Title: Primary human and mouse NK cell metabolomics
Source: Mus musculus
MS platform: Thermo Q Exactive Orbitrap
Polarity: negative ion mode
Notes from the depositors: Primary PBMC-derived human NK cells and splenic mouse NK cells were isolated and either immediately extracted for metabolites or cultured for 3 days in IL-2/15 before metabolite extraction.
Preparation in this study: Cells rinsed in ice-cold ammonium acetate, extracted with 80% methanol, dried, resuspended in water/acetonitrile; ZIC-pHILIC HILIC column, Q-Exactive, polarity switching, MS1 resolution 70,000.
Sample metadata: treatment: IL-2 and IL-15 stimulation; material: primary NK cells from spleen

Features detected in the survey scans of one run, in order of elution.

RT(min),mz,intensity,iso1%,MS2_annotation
7.66,118.050,9.8e4,-,
7.70,94.980,2.4e6,-,
7.70,96.969,3.9e5,-,
7.74,318.096,1.5e6,10,
7.74,130.050,3.3e5,-,
7.74,171.006,3.1e5,3,
7.74,256.096,1.6e5,-,
7.74,197.022,1.1e5,-,C5H10O6P-
7.74,226.048,5.3e4,-,
7.74,182.957,4.8e4,-,
7.78,99.005,3.4e6,-,
7.78,87.044,3.5e5,-,
7.78,154.061,1.2e5,8,
7.78,246.057,3.7e4,-,
7.82,76.969,3.6e4,-,
7.86,96.969,5.1e5,-,
7.86,98.966,1.8e5,-,
7.86,215.033,1.5e5,-,
7.86,210.931,7.7e4,-,
7.86,130.061,7.4e4,-,
7.90,84.008,6.3e5,-,
7.90,130.050,6.3e5,5,C5H8NO3-
7.90,208.934,1.9e5,-,
7.90,79.003,1.6e5,-,
7.90,217.030,5.3e4,-,
7.90,115.003,4.8e4,-,
7.94,88.039,1.5e5,-,
7.97,94.980,2.6e6,-,
8.02,101.060,2.8e6,-,
8.02,143.107,2.8e5,-,
8.02,179.056,1.4e5,-,
8.02,143.034,9.4e4,-,
8.02,195.051,5.6e4,-,
8.02,88.003,4.6e4,-,
8.06,331.072,1.2e5,11,
8.06,235.953,7.7e4,-,
8.06,242.052,4.4e4,-,
8.09,175.061,1.7e5,8,C7H11O5-
8.09,325.125,5.2e4,-,
8.09,182.955,5.2e4,-,
8.14,87.044,4.1e5,-,
8.14,319.027,7.3e4,-,
8.14,226.954,5.6e4,-,
8.14,167.043,5.5e4,-,
8.14,356.150,4.3e4,-,
8.17,99.005,3.5e6,-,
8.17,94.980,2.7e6,-,
8.17,127.050,6.1e4,-,
8.17,182.972,6.1e4,-,
8.17,292.059,6.0e4,-,
8.21,124.006,9.6e6,-,
8.21,145.061,4.0e6,5,C5H9N2O3-
8.21,304.071,4.4e4,-,
8.24,165.019,4.1e6,8,
8.24,335.095,1.3e5,17,
8.24,270.077,8.8e4,-,
8.24,124.011,6.5e4,-,
8.24,163.999,3.9e4,-,
8.28,121.029,6.2e5,7,
8.28,249.022,2.9e5,4,
8.28,124.003,9.5e4,-,
8.28,125.006,7.5e4,-,
8.32,126.002,4.6e5,-,
8.32,167.996,2.5e5,-,
8.32,125.010,2.0e5,-,
8.32,271.004,1.4e5,-,
8.32,124.002,8.7e4,-,
8.32,176.056,4.8e4,-,
8.32,79.956,4.6e4,-,
8.32,207.989,4.5e4,-,
8.35,131.045,7.3e5,5,
8.35,205.071,3.4e5,-,C8H13O6-
8.35,297.973,1.8e5,-,
8.35,341.109,1.6e5,17,
8.35,662.102,1.2e5,31,
8.35,113.035,3.6e4,-,
8.44,346.056,3.8e5,11,C10H13N5O7P-
8.44,131.034,4.9e4,-,
8.52,166.054,1.9e6,-,
8.52,184.968,4.1e4,-,
8.56,89.023,4.7e5,-,
8.56,161.045,1.1e5,-,
8.64,250.037,3.9e4,-,
8.68,99.005,3.2e6,-,
8.68,214.048,7.9e5,5,C5H13NO6P-
8.68,104.034,1.8e5,-,
8.68,278.001,4.3e4,-,
8.73,306.077,1.7e6,10,
8.73,143.107,2.6e5,-,
8.73,328.059,5.4e4,-,
8.73,152.534,5.4e4,-,
8.76,166.054,1.7e6,-,
8.81,94.980,2.1e6,-,
8.89,244.059,6.4e5,6,
8.89,182.058,1.4e5,-,
8.93,146.045,5.2e6,5,
8.93,128.034,2.4e5,8,
8.93,168.027,1.5e5,-,
8.93,315.081,6.4e4,-,
8.93,357.134,5.7e4,-,
8.93,154.027,5.3e4,-,
8.93,102.055,5.1e4,-,
8.93,184.001,3.9e4,-,
8.97,320.011,9.3e4,-,
9.05,99.005,3.3e6,-,
9.13,173.045,1.0e5,-,
9.13,143.034,4.7e4,-,
9.17,132.029,4.6e6,4,
9.17,166.054,1.5e6,-,
9.17,305.996,1.1e5,8,
9.17,287.050,7.5e4,-,
9.17,343.118,5.7e4,-,
9.17,182.971,5.1e4,-,
9.22,191.056,2.2e5,-,C7H11O6-
9.22,154.011,1.4e5,-,
9.30,94.980,2.4e6,-,
9.38,352.997,9.6e4,-,
9.38,354.994,4.2e4,-,
9.42,143.034,4.4e4,-,
9.46,174.954,3.8e4,-,
9.51,79.003,1.7e5,-,
9.55,154.947,1.1e5,-,
9.55,323.029,5.3e4,-,
9.59,302.534,4.1e4,-,
9.59,210.028,3.8e4,-,
9.63,99.005,3.2e6,-,
9.63,606.074,1.9e5,19,
9.63,182.956,4.5e4,-,
9.67,101.060,2.2e6,-,
9.71,117.018,1.2e5,-,
9.71,175.024,5.2e4,-,
9.75,426.022,2.8e5,11,
9.75,147.029,1.2e5,-,C5H7O5-
9.75,232.925,7.2e4,-,
9.75,143.034,4.3e4,-,
9.79,99.005,3.0e6,-,
9.79,179.056,1.9e5,-,
9.88,94.980,2.4e6,-,
9.92,172.957,5.7e5,-,
9.92,140.011,2.3e5,-,
9.96,184.967,4.0e4,-,
10.00,101.060,2.3e6,-,
10.00,143.107,2.5e5,-,
10.04,313.931,3.7e4,-,
10.09,543.021,4.1e4,-,
10.13,84.008,6.4e5,-,
10.13,182.972,4.7e4,-,
10.13,103.003,4.3e4,-,
10.13,143.034,4.1e4,-,
10.17,445.053,5.1e4,-,
10.34,173.957,5.5e4,22,
10.38,133.013,1.1e6,5,Malic acid; C4H6O5 [M-H]-
10.41,115.003,3.9e4,-,
10.46,94.980,2.2e6,-,
10.46,84.008,6.1e5,-,
10.54,99.005,3.1e6,-,
10.54,101.060,2.3e6,-,
10.54,143.107,2.4e5,-,
10.58,565.047,1.0e5,15,
10.62,79.003,1.7e5,-,
10.66,73.028,1.3e5,-,
10.71,100.985,2.6e5,-,
10.71,182.956,4.2e4,-,
10.71,74.993,3.7e4,-,
10.75,99.005,3.1e6,-,
10.83,141.003,5.2e4,-,
10.83,175.035,4.4e4,-,
10.88,402.995,4.8e4,-,
11.00,143.107,2.4e5,-,
11.00,143.034,3.6e4,-,
11.04,235.953,1.0e5,-,
11.12,94.980,1.9e6,-,
11.20,94.980,2.0e6,-,
11.20,505.988,8.8e4,-,
11.20,182.956,4.0e4,-,
11.24,143.034,4.1e4,-,
11.37,611.145,7.1e4,25,
11.37,182.971,3.8e4,-,
11.41,182.955,4.0e4,-,
11.49,79.003,1.6e5,-,
11.62,143.107,2.6e5,-,
11.66,96.959,8.4e5,-,
11.71,138.970,6.4e4,-,
11.71,308.048,4.1e4,-,
11.71,288.950,3.8e4,-,
11.71,118.941,3.8e4,-,
11.74,91.021,2.2e5,-,
11.74,115.076,1.7e5,-,
11.74,88.987,1.4e5,-,
11.74,270.926,6.5e4,-,
11.74,191.019,5.1e4,-,
11.74,194.927,3.9e4,-,
11.87,173.009,4.2e4,-,
11.91,99.005,2.6e6,-,
11.96,79.003,1.7e5,-,
12.04,182.972,4.2e4,-,
12.12,166.054,1.2e6,-,
12.16,99.005,3.0e6,-,
12.16,101.060,2.3e6,-,
12.16,94.980,2.0e6,-,
